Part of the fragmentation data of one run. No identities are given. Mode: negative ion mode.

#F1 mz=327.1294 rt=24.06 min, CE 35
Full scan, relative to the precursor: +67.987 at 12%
mz,intensity
191.006,24
281.188,999
282.877,36
309.145,20

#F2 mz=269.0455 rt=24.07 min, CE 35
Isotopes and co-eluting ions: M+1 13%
mz,intensity
132.995,88
149.071,362
151.092,138
167.059,103
169.004,96
181.141,100
182.871,139
184.959,78
201.089,314
223.131,994
225.101,999
227.139,88
241.031,91
251.119,175

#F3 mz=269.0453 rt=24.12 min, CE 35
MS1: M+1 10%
mz,intensity
149.066,306
151.072,125
158.988,30
167.079,142
168.991,49
181.070,129
183.066,87
184.995,104
201.053,250
223.064,946
224.957,999
226.124,112
227.116,226
251.173,156

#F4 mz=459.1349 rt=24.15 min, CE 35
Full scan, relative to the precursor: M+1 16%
mz,intensity
178.781,136
279.126,894
280.960,688
297.162,98
322.997,363
340.909,118
343.094,222
344.059,171
391.236,175
397.219,287
413.241,999
415.264,222
429.159,168
441.021,447

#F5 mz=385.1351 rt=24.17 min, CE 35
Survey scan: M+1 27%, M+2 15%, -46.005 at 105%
mz,intensity
134.028,111
168.127,16
190.117,28
191.042,26
223.122,187
236.934,24
248.075,16
272.058,33
295.054,33
297.145,17
301.206,30
316.711,28
339.111,999
340.993,55

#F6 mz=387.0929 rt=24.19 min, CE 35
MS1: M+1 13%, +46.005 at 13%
mz,intensity
123.072,66
138.066,96
153.053,563
182.027,38
195.025,12
197.085,291
225.003,794
236.939,12
239.128,13
267.090,374
327.012,55
341.198,999
342.993,28
369.143,35

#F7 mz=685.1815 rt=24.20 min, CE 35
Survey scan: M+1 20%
mz,intensity
303.209,19
321.110,38
345.033,26
363.067,40
447.216,21
507.306,17
521.123,175
525.243,21
539.260,42
552.966,15
581.213,155
625.110,37
643.180,32
667.061,999

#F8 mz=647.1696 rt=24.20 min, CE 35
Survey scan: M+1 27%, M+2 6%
mz,intensity
397.156,70
411.292,69
415.181,70
439.091,84
471.251,999
481.323,97
499.202,185
553.184,119
571.191,152
585.141,84
587.223,464
605.234,454
615.286,185
629.169,591

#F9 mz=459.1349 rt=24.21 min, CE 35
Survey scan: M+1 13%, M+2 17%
mz,intensity
199.118,94
231.252,91
259.082,94
272.072,144
278.847,261
281.245,320
315.899,76
330.339,119
341.139,172
374.995,92
381.372,96
413.288,999
415.085,269
441.247,142

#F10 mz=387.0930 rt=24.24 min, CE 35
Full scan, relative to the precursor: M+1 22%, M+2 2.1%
mz,intensity
122.999,90
138.034,107
153.039,687
161.024,16
162.982,39
181.979,22
197.010,294
225.068,794
238.948,48
267.010,327
311.136,14
327.179,56
341.188,999

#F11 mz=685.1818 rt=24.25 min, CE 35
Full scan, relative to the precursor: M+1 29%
mz,intensity
303.046,47
321.066,47
344.854,37
405.103,16
466.972,23
471.077,16
479.398,16
521.270,183
539.030,66
551.368,17
581.277,138
625.025,73
643.150,28
667.200,999

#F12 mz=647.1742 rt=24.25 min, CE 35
mz,intensity
265.132,65
397.230,92
411.258,66
415.276,122
439.197,86
471.285,999
499.188,197
513.066,70
571.095,83
585.402,74
587.228,777
605.300,481
615.342,228
629.200,559

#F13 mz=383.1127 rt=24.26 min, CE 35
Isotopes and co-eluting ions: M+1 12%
mz,intensity
128.991,34
134.125,999
154.133,18
176.032,78
188.069,302
248.024,191
251.132,18
292.924,20
323.190,29
337.253,35
339.339,47
341.038,103
363.907,18
365.217,19

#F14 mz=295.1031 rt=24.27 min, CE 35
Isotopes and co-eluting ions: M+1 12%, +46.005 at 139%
mz,intensity
101.069,45
113.023,86
115.117,59
132.922,125
161.014,228
178.969,117
181.029,99
205.040,56
210.949,44
235.232,101
237.155,477
249.227,107
251.223,999
277.046,148

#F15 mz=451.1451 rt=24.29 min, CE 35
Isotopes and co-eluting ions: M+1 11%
mz,intensity
165.039,26
179.966,24
195.100,514
207.054,51
243.086,999
289.231,15
295.162,107
333.183,43
363.335,32
378.769,32
391.323,37
404.111,82
404.964,184
407.411,53

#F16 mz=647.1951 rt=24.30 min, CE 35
mz,intensity
262.926,77
265.231,181
283.130,95
397.301,162
415.251,307
471.231,866
499.350,181
553.294,97
571.078,80
585.285,89
587.254,999
605.219,882
615.316,381
629.205,603

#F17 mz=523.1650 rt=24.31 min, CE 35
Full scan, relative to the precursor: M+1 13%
mz,intensity
285.974,240
315.053,845
346.960,380
367.305,280
375.370,349
387.348,866
395.144,194
405.249,986
425.068,670
438.771,395
446.963,385
477.015,999
481.199,237
505.100,309

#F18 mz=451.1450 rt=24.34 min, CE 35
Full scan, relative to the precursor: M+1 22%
mz,intensity
180.038,30
195.034,437
207.080,49
243.067,999
289.137,24
295.144,50
333.113,38
351.045,24
363.028,44
379.087,23
391.111,47
404.746,150
407.023,33
433.116,25

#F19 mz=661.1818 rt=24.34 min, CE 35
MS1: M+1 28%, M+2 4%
mz,intensity
412.273,77
471.251,787
472.242,687
512.989,74
514.279,203
568.295,102
586.235,462
601.545,92
602.340,149
620.210,104
629.492,568
630.299,999
643.483,169
644.292,296

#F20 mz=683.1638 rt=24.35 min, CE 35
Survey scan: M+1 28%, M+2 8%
mz,intensity
246.988,189
249.134,84
254.211,86
272.111,143
288.151,104
306.137,990
376.128,670
410.053,633
425.144,96
451.107,151
520.341,178
554.206,999
649.117,65
665.229,288

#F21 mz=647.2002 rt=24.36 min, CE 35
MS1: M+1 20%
mz,intensity
265.210,163
397.317,284
415.193,300
471.263,573
499.276,91
515.214,131
529.195,155
569.066,92
573.307,99
587.342,999
605.192,885
615.295,558
629.060,425
629.702,161

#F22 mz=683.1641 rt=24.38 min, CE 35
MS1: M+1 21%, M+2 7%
mz,intensity
213.115,55
247.026,127
254.167,82
272.124,108
288.019,66
306.131,691
376.182,474
410.244,507
451.263,106
520.191,58
536.106,58
554.176,999
649.229,65
665.269,311

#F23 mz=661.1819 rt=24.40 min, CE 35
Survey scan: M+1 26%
mz,intensity
411.075,55
471.126,327
472.151,385
514.328,119
567.096,44
568.216,62
585.338,71
586.240,443
602.283,76
620.230,77
629.141,271
630.150,999
643.089,43
644.178,210

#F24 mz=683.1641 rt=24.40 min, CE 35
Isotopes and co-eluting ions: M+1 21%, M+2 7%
mz,intensity
246.967,152
254.142,154
272.069,150
306.164,797
307.203,313
376.082,745
377.159,206
410.127,377
411.128,234
554.156,999
555.162,435
654.225,107
665.217,327
666.145,391

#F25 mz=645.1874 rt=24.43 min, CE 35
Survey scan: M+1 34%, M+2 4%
mz,intensity
321.162,32
381.262,43
435.164,39
453.284,106
471.173,38
513.258,412
525.283,25
535.157,18
566.710,24
567.333,252
585.163,999
603.240,89
613.253,75
627.290,29

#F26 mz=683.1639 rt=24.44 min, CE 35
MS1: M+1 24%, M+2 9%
mz,intensity
247.000,142
254.221,145
306.060,411
306.946,157
375.980,446
377.305,115
410.101,468
411.169,190
451.081,85
554.169,999
555.232,417
654.304,165
665.079,300
666.142,187

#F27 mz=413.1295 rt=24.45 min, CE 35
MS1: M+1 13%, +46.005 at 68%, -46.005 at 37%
mz,intensity
174.913,31
237.060,87
243.173,28
251.173,73
281.110,49
282.227,34
295.194,56
297.119,30
329.139,28
352.217,24
353.053,65
367.224,999
369.187,91
395.139,192

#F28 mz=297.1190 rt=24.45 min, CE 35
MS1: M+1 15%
mz,intensity
116.958,16
118.888,28
134.979,37
161.096,12
168.999,13
179.097,20
203.181,13
235.192,21
237.139,15
239.215,23
251.144,999
253.113,57
267.005,18
279.260,62

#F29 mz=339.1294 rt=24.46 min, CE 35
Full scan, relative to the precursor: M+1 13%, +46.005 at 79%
mz,intensity
113.026,20
143.033,26
160.987,65
207.163,999
223.162,17
232.929,19
235.018,10
279.141,66
293.158,450
297.176,59
321.139,26
324.101,12

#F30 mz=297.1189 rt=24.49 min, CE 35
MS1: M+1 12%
mz,intensity
135.014,25
142.990,10
239.268,13
251.159,999
252.872,39
269.233,28
279.303,23

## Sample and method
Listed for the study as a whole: Petroselinum crispum, blank sample
Acquired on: LTQ-FT (Thermo Fisher Scientific)
This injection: tissue: shoot; cultivar: Paramount; organism: Petroselinum crispum
Data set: LC-MS analysis of parsley
Repository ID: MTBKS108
